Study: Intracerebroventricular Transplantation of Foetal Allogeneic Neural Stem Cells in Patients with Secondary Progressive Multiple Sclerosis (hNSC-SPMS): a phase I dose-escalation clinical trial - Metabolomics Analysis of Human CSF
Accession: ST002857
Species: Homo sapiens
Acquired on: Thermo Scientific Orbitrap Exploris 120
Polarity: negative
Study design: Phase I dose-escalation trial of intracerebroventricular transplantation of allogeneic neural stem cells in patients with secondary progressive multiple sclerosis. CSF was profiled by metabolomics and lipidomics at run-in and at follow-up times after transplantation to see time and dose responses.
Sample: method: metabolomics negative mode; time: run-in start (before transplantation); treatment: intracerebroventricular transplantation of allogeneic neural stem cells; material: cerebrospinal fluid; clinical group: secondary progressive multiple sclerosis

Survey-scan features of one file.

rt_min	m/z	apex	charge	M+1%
0.67	217.0483	1.8e6	-	-
0.68	141.0169	1.1e8	-	-
0.68	305.0231	3.2e7	1	9
0.68	387.0261	2.9e7	1	12
0.68	127.0013	2.1e7	1	3
0.68	469.0292	1.6e7	1	13
0.68	223.0200	1.6e7	1	7
0.68	291.0074	9.3e6	1	5
0.68	551.0324	9.1e6	1	16
0.68	373.0104	8.8e6	1	11
0.68	103.0401	8.2e6	-	-
0.68	113.0244	7.5e6	1	8
0.68	87.0088	7.4e6	-	-
0.68	455.0136	5.1e6	1	12
0.68	167.0210	5.0e6	-	-
0.68	633.0355	4.4e6	1	14
0.68	227.0649	3.8e6	-	-
0.68	185.0431	3.4e6	-	-
0.68	209.0043	3.3e6	-	-
0.68	321.0804	3.1e6	1	12
0.68	537.0167	2.8e6	1	17
0.68	283.1034	2.8e6	-	-
0.68	715.0384	2.0e6	1	21
0.68	619.0197	1.6e6	-	-
0.68	169.0118	1.5e6	-	-
0.68	179.0561	5.6e7	1	6
0.68	71.0139	1.1e7	1	3
0.68	181.0718	9.5e6	1	7
0.68	119.0350	8.6e6	1	5
0.68	161.0456	7.4e6	1	7
0.68	101.0244	6.8e6	-	-
0.68	145.0619	6.2e6	1	5
0.68	239.0772	5.7e6	1	7
0.68	143.0350	4.8e6	-	-
0.68	151.0612	4.3e6	-	-
0.68	225.0616	4.3e6	-	-
0.68	359.1195	3.4e6	-	-
0.68	149.0456	2.7e6	-	-
0.68	131.0350	2.2e6	-	-
0.68	261.0591	2.0e6	-	-
0.68	88.0404	1.9e6	-	-
0.68	153.0169	1.7e6	-	-
0.69	212.0653	1.6e6	-	-
0.69	223.0823	2.6e7	1	9
0.69	163.0612	7.0e6	-	-
0.69	209.0667	4.2e6	-	-
0.69	199.0379	2.3e6	-	-
0.69	112.9857	2.2e6	-	-
0.70	173.0092	9.4e6	-	-
0.70	115.0401	6.9e6	-	-
0.70	99.0087	6.4e6	-	-
0.70	112.0517	6.1e6	-	-
0.70	129.0194	5.4e6	-	-
0.70	243.0622	5.4e6	-	-
0.70	130.0874	4.7e6	-	-
0.70	116.0717	4.3e6	-	-
0.70	180.0666	4.2e6	-	-
0.70	112.9880	3.9e6	-	-
0.70	198.0748	3.8e6	-	-
0.70	205.0353	3.6e6	-	-
0.70	212.0904	3.4e6	-	-
0.70	111.0088	2.5e6	-	-
0.70	129.0557	2.2e6	-	-
0.70	142.9986	2.0e6	-	-
0.70	233.0303	2.0e6	-	-
0.70	85.0295	1.5e6	-	-
0.71	509.0218	3.5e6	1	13
0.71	331.0000	3.2e6	1	8
0.71	680.9578	2.5e6	-	-
0.71	385.0081	1.9e6	-	-
0.71	478.9748	1.5e6	1	16
0.72	345.0155	1.3e7	1	10
0.72	427.0186	8.0e6	-	-
0.72	614.9860	2.3e6	-	-
0.72	303.0050	1.8e6	-	-
0.72	181.0094	1.3e7	1	4
0.72	492.9905	5.1e6	1	14
0.72	142.0203	4.2e6	-	-
0.72	450.9799	3.2e6	-	-
0.72	413.0030	2.3e6	-	-
0.72	84.9907	1.7e6	-	-
0.72	248.9968	1.6e6	-	-
0.73	263.0125	9.8e6	1	7
0.73	328.9844	6.0e6	1	8
0.73	598.9549	2.9e6	1	24
0.73	396.9717	1.8e6	-	-
0.73	166.9938	1.7e6	-	-
0.73	99.0064	1.6e7	1	3
0.73	246.9812	8.5e6	-	-
0.73	410.9874	7.5e6	1	10
0.73	113.0220	4.8e6	-	-
0.73	532.9830	3.8e6	1	11
0.73	368.9767	3.4e6	1	10
0.73	638.9472	1.6e6	-	-
0.76	516.9517	2.0e6	1	15
0.79	574.9936	4.3e6	1	15
0.79	656.9967	1.7e6	-	-
0.79	762.9608	1.5e6	1	20
0.82	286.9737	2.4e6	1	6
0.83	204.9706	3.7e6	1	4
